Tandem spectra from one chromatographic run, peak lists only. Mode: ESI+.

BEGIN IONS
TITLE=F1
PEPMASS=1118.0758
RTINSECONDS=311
183.1482 91
197.1277 24
198.1244 33
211.1425 70
226.1170 100
226.1526 26
268.1306 50
268.1748 29
286.1383 35
309.1531 38
323.1723 41
324.2189 24
327.1686 50
339.2049 32
340.1655 23
354.1797 48
381.2076 40
399.2223 39
436.2520 38
453.2395 25
507.2174 26
511.2823 34
598.3036 38
624.3693 43
625.3740 21
862.4774 29
889.5396 31
1059.6199 26
END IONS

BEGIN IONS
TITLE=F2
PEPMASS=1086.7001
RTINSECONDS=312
183.1489 52
185.0926 19
198.1236 16
211.1441 48
226.1182 100
226.1533 17
268.1288 51
286.1411 40
323.1713 40
327.1648 28
339.2010 14
354.1765 36
371.2298 24
381.2138 45
399.2232 35
426.2342 17
436.2546 45
453.2459 18
470.2455 17
507.2214 16
511.2845 27
572.3267 14
598.3007 24
624.3715 34
697.3683 25
946.5289 21
1059.6212 16
1060.5870 18
END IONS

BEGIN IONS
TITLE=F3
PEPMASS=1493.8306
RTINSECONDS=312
183.1479 25
198.1230 15
211.1461 21
226.1187 100
268.1292 39
286.1417 37
323.1746 20
327.1635 20
371.2289 17
381.2137 47
388.1633 15
399.2213 48
400.2265 21
408.2597 18
436.2604 75
437.2581 20
511.2855 30
598.3005 27
624.3671 40
625.3711 17
697.3651 16
1059.6262 18
1060.6389 15
1143.6547 21
1292.3671 15
1292.7173 26
1293.0481 25
1293.3698 23
END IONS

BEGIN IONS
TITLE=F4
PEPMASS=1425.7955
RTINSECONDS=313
136.0758 15
183.1490 48
211.1425 41
226.1176 100
244.1340 14
251.1572 15
260.1042 16
388.1826 15
408.2562 21
436.2598 75
437.2641 13
440.2521 16
448.2295 17
493.2782 22
511.2789 15
533.3174 14
596.3810 15
607.3554 15
624.3743 40
625.3743 18
640.3720 22
640.8772 15
893.4837 16
1016.3093 21
1059.6166 22
1190.4060 16
1354.4330 14
1354.7603 14
END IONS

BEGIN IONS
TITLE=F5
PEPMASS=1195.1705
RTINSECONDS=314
183.1489 51
198.1233 19
211.1448 55
226.1178 100
268.1289 52
286.1394 48
309.1562 18
323.1731 30
327.1664 21
339.2025 17
354.1766 19
371.2293 23
381.2125 50
399.2246 53
426.2380 17
436.2555 51
440.2451 17
470.2448 23
507.2274 20
511.2881 34
598.3060 28
624.3718 25
697.3676 16
862.4772 17
1059.6235 30
1060.6162 18
1143.6489 24
1144.6488 18
END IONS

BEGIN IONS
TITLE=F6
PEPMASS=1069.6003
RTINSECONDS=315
101.0694 18
110.0710 19
183.1480 59
205.1148 16
211.1433 62
218.1382 13
226.1184 100
226.1530 19
227.1219 13
295.1775 13
323.1725 35
339.2031 13
354.1780 32
388.1683 13
408.2622 18
436.2603 35
437.2654 13
453.2436 20
470.2426 15
507.2213 20
511.2852 23
598.3088 18
624.3707 24
640.3616 19
697.3680 13
862.4747 15
946.5414 16
1059.6130 27
END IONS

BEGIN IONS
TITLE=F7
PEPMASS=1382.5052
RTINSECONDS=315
183.1490 30
211.1445 27
226.1177 57
244.1646 25
268.1651 38
282.1811 27
340.1598 28
367.2352 47
410.2405 50
453.2465 32
460.2225 30
473.2417 50
480.3166 28
549.3379 29
566.3298 38
578.2979 43
584.3111 35
682.3632 33
682.8715 29
683.3734 26
736.3605 27
776.4598 26
1167.6046 34
1284.6992 43
1285.6952 29
1363.7322 100
1364.7268 74
1365.7197 36
END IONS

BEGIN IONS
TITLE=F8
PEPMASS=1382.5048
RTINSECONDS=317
169.0957 27
211.1436 46
226.1176 72
244.1649 35
268.1673 32
318.1443 36
340.1609 37
367.2325 55
410.2417 77
437.2139 40
453.2495 39
460.2173 31
465.2177 33
473.2409 34
480.3182 41
549.3388 31
566.3284 52
578.2922 41
584.3071 30
584.8079 27
682.3625 31
736.3618 35
961.4733 31
1167.6067 34
1284.6887 41
1363.7223 100
1364.7297 73
1365.7303 38
END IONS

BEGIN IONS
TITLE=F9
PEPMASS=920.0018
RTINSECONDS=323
183.1481 60
205.1180 14
211.1453 56
226.1180 100
226.1527 22
233.1276 16
252.1143 13
294.1848 15
323.1724 22
324.1766 12
339.2008 17
354.1752 19
410.2314 13
421.2817 15
436.2546 22
444.2390 14
448.2359 13
453.2440 17
485.2407 16
507.2238 23
511.2841 13
564.3187 14
575.3215 16
578.2936 17
583.8431 13
598.3024 18
624.3685 24
648.4391 19
END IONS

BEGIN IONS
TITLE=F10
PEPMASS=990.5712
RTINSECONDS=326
101.0724 23
129.1003 20
181.1038 15
183.1491 40
195.0723 22
197.1285 22
198.1242 16
211.1424 38
226.1213 100
226.1553 29
282.1769 29
298.1756 19
309.1601 23
323.1684 27
339.2073 19
354.1767 16
415.2530 17
436.2563 22
453.2429 22
507.2206 25
511.2961 15
598.3015 20
624.3723 15
625.3768 18
640.3747 20
640.8687 18
753.4330 15
946.5477 15
END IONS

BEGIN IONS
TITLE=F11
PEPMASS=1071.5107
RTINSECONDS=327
183.1482 52
198.1232 21
205.1139 15
209.0935 18
211.1462 44
217.1306 21
226.1175 100
233.1261 16
243.1090 15
245.1227 18
261.1240 16
323.1682 40
327.1660 17
339.2099 19
354.1737 17
355.1782 18
396.2211 17
436.2563 45
453.2511 27
470.2446 22
511.2919 21
624.3835 16
625.3760 16
640.3780 17
640.8780 18
641.3719 22
785.4478 15
862.4724 15
END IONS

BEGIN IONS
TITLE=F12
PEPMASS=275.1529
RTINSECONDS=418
145.0259 4
149.0293 5
149.9267 4
161.8717 4
177.0462 4
180.8864 5
181.0501 4
183.1150 4
195.1557 4
201.0155 5
205.0408 4
228.9821 4
239.1332 21
240.1312 4
242.1748 6
257.1431 16
258.1050 5
258.1462 15
275.1534 100
END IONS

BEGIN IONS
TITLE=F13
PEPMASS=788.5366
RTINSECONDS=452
97.1128 2
124.9981 4
139.1489 2
184.0723 100
184.1190 2
185.0776 4
249.1942 2
263.2366 3
265.2513 2
311.2499 2
312.0913 2
338.2894 2
401.0660 2
428.2827 2
461.1575 2
494.8213 2
527.7213 2
580.1047 2
582.0829 2
603.5378 25
604.5378 11
605.5317 6
606.5475 4
607.5456 2
614.9783 2
651.4567 3
724.9597 2
760.4628 2
END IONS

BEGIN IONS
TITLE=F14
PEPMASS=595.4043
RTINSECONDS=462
301.2010 4
317.1796 74
317.2984 2
317.3738 1
318.1835 14
319.1907 2
335.1894 100
336.1953 19
337.2048 2
353.2036 2
358.2020 1
END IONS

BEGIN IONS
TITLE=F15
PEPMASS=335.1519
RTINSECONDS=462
98.9745 17
118.9805 13
130.9967 14
140.9862 17
142.9822 21
148.9884 14
149.0117 32
151.0072 13
155.9843 14
157.0157 14
165.0075 20
166.9991 14
170.9938 22
174.9896 29
178.9775 15
183.0383 13
189.0074 33
194.9920 15
197.0116 14
203.0218 27
215.0206 13
215.0529 16
257.1064 18
258.1074 13
317.1818 100
318.1815 28
331.1362 14
333.1484 27
END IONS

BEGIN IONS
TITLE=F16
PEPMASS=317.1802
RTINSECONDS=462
105.0346 18
146.9960 10
147.0287 5
149.0614 13
150.0635 6
161.1659 6
164.9301 6
165.0061 16
165.0559 6
170.9458 6
173.0570 6
179.0268 7
187.0296 10
189.0420 7
196.0755 7
197.0444 7
199.0039 5
209.0797 5
219.8976 5
221.0831 7
239.0963 6
270.1827 5
279.1233 7
287.1718 5
297.1473 7
312.1282 6
315.2281 6
317.1803 100
END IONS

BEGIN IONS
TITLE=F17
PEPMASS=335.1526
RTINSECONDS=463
122.9735 9
124.9917 8
128.9619 8
131.0017 10
132.9960 11
140.9847 22
143.0002 11
153.0230 10
153.9928 9
156.9826 10
158.9948 8
165.0498 12
167.0020 16
171.0000 19
171.0348 8
172.9919 11
174.9895 23
183.0716 8
185.0101 16
186.9870 8
189.0121 20
191.0050 11
195.0323 12
236.0476 10
317.1800 100
318.1823 16
330.1225 8
333.1501 14
END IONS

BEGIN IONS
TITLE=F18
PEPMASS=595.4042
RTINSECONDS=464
116.9816 1
191.0194 1
239.1691 1
276.9449 1
283.8466 1
284.1859 1
301.1982 4
302.2122 2
317.1800 70
317.3250 1
318.1806 22
319.1890 3
322.1544 1
323.1989 1
330.9198 1
332.9857 1
335.1899 100
336.1915 14
336.2288 2
337.1797 1
337.2320 1
340.2041 1
347.1964 1
353.2008 4
379.0780 1
515.1439 1
593.2770 1
593.5189 1
END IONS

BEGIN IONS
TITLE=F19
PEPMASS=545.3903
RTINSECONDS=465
140.0837 4
162.0633 3
182.9924 3
185.0455 4
203.1412 3
217.1196 3
239.0728 2
303.1902 3
317.1033 3
317.1802 70
317.2745 3
318.1812 22
319.1868 6
335.1901 100
336.1940 24
337.1934 4
338.2152 4
353.1935 6
358.9875 3
359.1730 3
413.1962 4
451.1870 3
468.2326 3
511.2803 3
514.1505 3
543.3964 3
END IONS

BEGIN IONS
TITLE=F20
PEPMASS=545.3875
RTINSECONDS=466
136.9477 4
152.0104 5
185.0153 4
191.1783 5
193.0490 4
254.0582 4
267.1230 4
286.0422 4
288.2393 4
301.2022 4
317.1772 98
318.1831 18
335.1927 100
336.1931 18
347.0070 5
353.2013 6
359.2072 4
365.2822 5
377.1460 4
478.3378 5
543.2599 5
END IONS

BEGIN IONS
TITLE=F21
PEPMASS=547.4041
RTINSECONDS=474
74.9662 2
128.9852 1
144.9837 1
193.0327 1
216.9870 1
258.0090 2
269.1238 1
287.1406 2
293.1813 22
294.1878 5
295.2188 1
311.0400 1
311.1902 98
312.1942 13
313.1094 2
313.2185 2
329.1992 100
330.2077 16
331.2017 5
342.6649 2
343.2018 1
420.8087 1
422.3159 1
545.3688 2
END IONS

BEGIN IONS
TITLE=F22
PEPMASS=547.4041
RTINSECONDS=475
149.0080 3
158.9950 2
183.1763 2
191.0001 2
203.0487 2
217.0931 2
241.0080 2
249.1860 2
293.1804 31
294.1866 5
311.1903 100
311.3094 2
312.1884 5
329.2006 81
329.2670 3
330.2066 8
331.2121 4
350.9781 2
352.2177 2
353.2803 2
357.2426 2
363.9956 3
397.2230 3
401.1584 2
493.2227 2
501.2182 2
528.4795 5
545.3851 3
END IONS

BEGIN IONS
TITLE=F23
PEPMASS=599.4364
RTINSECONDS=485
319.1953 26
320.1992 6
321.2289 2
337.2058 100
338.2104 17
339.2328 2
355.2169 22
356.2218 4
END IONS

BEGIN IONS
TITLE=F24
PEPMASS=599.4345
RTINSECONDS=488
319.1942 20
320.1949 3
321.2233 1
337.2067 100
338.2088 21
339.2095 3
355.2186 15
356.2229 4
360.2138 2
378.2280 1
END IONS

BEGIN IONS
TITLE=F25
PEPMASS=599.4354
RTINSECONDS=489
209.0890 1
257.1162 1
275.0479 1
303.2285 1
317.1830 1
319.1952 31
320.1984 7
321.2222 3
337.2060 100
337.4026 2
338.2097 27
339.2359 3
339.2859 2
355.2151 25
356.2201 8
356.2557 1
357.2602 1
360.2298 2
362.0100 1
417.0557 1
END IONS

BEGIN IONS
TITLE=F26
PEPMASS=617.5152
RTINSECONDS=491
143.0019 10
189.0038 19
189.0203 18
200.0263 9
217.0373 12
221.0852 13
225.0413 22
229.0324 13
239.0563 18
241.0608 12
243.0501 12
247.1012 10
253.0766 11
264.0910 9
333.1535 20
334.1718 53
335.1673 67
336.1693 27
337.1660 82
338.1623 22
339.1649 23
352.1808 21
353.1766 20
416.9438 9
475.9954 15
540.0141 23
558.0321 10
617.5146 100
END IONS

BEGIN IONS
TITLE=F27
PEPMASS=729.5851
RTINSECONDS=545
93.0636 4
109.1004 5
121.1004 4
123.0799 4
125.0037 5
184.0746 100
185.0772 6
197.0527 5
221.9549 4
240.1006 4
280.2630 4
280.8514 4
307.2966 7
308.3024 4
322.1823 5
337.2738 10
338.2805 8
339.1903 4
339.2898 14
361.1440 5
365.1049 9
366.1184 5
392.2957 5
494.9669 5
502.5331 4
507.3378 4
591.4943 9
656.8196 4
END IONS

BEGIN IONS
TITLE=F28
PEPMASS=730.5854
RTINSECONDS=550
184.0146 2
184.0750 100
185.0763 9
213.1120 2
229.0184 2
266.2906 2
294.3304 2
337.2746 4
338.2779 3
339.2968 9
341.1752 2
365.1052 2
367.3245 4
389.1136 2
392.2979 6
392.3459 3
393.2957 2
402.2576 2
438.3139 3
591.5036 2
668.4980 2
713.6227 2
728.4951 19
728.9868 13
END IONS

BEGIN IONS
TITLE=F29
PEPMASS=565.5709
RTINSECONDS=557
117.0899 3
269.0835 3
281.2923 21
282.2820 100
283.2852 14
284.2795 3
299.3069 23
309.3238 16
310.3122 91
310.3691 4
311.3134 10
327.3353 15
328.3412 5
365.1212 4
END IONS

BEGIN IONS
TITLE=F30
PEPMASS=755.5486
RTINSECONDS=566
121.1023 8
124.9983 6
157.1212 7
162.9105 5
184.0726 100
245.2253 5
255.0105 6
307.2974 4
327.3028 5
331.1962 8
361.2761 7
371.2335 5
387.2371 11
388.2424 9
389.2550 14
389.7652 5
429.3136 4
445.2793 5
447.2871 8
466.1910 6
503.3344 6
506.3330 7
563.3743 16
617.5159 19
618.5325 7
622.4390 8
679.4544 9
737.4995 6
END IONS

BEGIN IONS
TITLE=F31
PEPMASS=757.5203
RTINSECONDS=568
149.1298 2
184.0742 100
185.0780 7
185.1145 2
219.8151 3
233.1760 4
321.0540 1
337.2748 3
365.3107 3
367.3167 2
369.3410 2
375.2377 2
386.1915 2
390.1859 2
406.2153 1
505.3633 2
506.3445 3
550.5067 1
563.3729 2
564.3870 2
602.5212 2
617.5107 4
619.4099 2
621.4158 1
679.4603 2
720.5041 2
755.4714 3
757.5158 14
END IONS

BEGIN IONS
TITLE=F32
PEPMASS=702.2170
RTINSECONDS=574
167.0519 10
184.0745 62
223.0649 51
224.0712 12
225.0433 25
226.0502 11
267.0012 11
268.0009 12
281.0526 18
285.0092 30
299.0647 39
300.0659 18
301.0617 15
303.0172 21
337.2776 16
341.0199 14
355.0711 100
356.0707 45
357.0735 13
359.0296 71
360.0210 11
371.1031 11
373.0824 15
415.0349 11
429.0932 19
431.0871 10
445.1169 12
698.9639 9
END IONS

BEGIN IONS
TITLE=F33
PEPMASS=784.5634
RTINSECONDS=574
87.0448 2
115.0753 2
117.0931 4
135.1153 2
157.1201 2
175.1340 3
184.0735 100
217.0349 2
233.1722 3
331.2093 3
339.2843 2
389.2507 5
389.2998 2
390.2570 4
447.2945 4
448.3012 3
505.3386 4
563.3721 2
564.3792 2
601.5268 3
603.5413 6
617.5160 6
621.4184 4
622.4193 3
644.5781 2
679.4724 4
680.4594 2
712.5018 2
END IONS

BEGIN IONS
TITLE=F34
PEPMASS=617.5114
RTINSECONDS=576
107.0896 38
165.0950 34
209.1220 25
229.0364 32
243.9340 32
247.2127 40
289.9205 36
291.2349 92
314.2739 35
340.1911 25
353.9752 41
415.9759 44
477.9922 65
540.0134 90
558.0153 46
615.4902 35
617.5098 100
END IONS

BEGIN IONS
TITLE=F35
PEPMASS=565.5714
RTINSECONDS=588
144.0633 2
271.9437 2
280.2668 2
281.2955 14
282.2800 83
283.2867 11
284.2823 4
285.2198 2
299.3064 20
300.3100 5
309.3263 13
310.3131 100
311.3123 25
312.3199 5
327.3413 16
328.3429 2
408.3926 2
450.2459 2
547.5728 2
551.5001 2
563.3658 2
565.5633 7
END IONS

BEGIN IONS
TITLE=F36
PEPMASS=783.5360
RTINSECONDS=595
99.0827 31
118.0997 35
145.0892 48
157.1219 38
175.1391 43
184.0774 73
197.1128 32
203.1293 68
209.0380 30
233.2008 30
261.1684 34
261.2002 32
417.2359 38
417.2724 31
418.2514 48
475.2900 100
477.2794 32
533.3302 83
589.3510 44
591.3742 82
649.4214 52
705.4290 35
707.4969 30
708.4500 54
762.5189 35
765.5169 70
766.4905 43
780.5574 38
END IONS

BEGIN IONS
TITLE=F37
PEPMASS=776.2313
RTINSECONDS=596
167.0546 32
207.0330 7
223.0650 34
224.0645 15
225.0408 15
267.0039 8
281.0501 14
282.0582 9
285.0086 31
297.0833 8
299.0633 48
300.0652 15
303.0254 16
341.0184 12
355.0722 100
356.0759 36
357.0715 21
358.0644 7
359.0286 38
359.0905 8
360.0268 13
371.1100 18
372.1067 17
373.0788 27
429.0883 28
430.0873 10
431.0923 10
445.1221 8
END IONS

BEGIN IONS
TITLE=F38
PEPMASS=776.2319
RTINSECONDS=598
157.1217 5
167.0528 12
223.0642 31
224.0615 13
225.0480 8
225.0711 8
268.0059 7
281.0497 13
285.0110 25
297.0819 14
299.0631 34
300.0629 15
301.0642 7
303.0248 8
341.0183 22
355.0715 100
356.0709 22
357.0667 10
359.0276 51
360.0320 9
361.0265 10
371.0988 29
372.1010 8
373.0809 16
375.0822 5
429.0890 28
430.0885 13
445.1215 7
END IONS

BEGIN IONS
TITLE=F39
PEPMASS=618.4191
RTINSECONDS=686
183.1377 32
188.0686 22
209.9406 29
247.2020 23
287.9895 19
391.9707 20
393.9744 23
394.0028 22
413.9877 18
415.9847 19
475.9878 43
539.9999 100
558.0180 82
END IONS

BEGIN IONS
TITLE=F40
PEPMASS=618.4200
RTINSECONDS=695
133.0931 39
163.1132 38
210.1206 29
229.9869 35
290.9391 52
291.2545 28
351.9561 39
353.9572 29
353.9848 32
413.9662 32
493.9943 34
540.0072 100
540.0581 28
558.0184 75
END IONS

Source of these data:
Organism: Homo sapiens
MS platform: maXis
Clinical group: healthy
Material: breast milk
Extract: methanol-water (4:1)
Method: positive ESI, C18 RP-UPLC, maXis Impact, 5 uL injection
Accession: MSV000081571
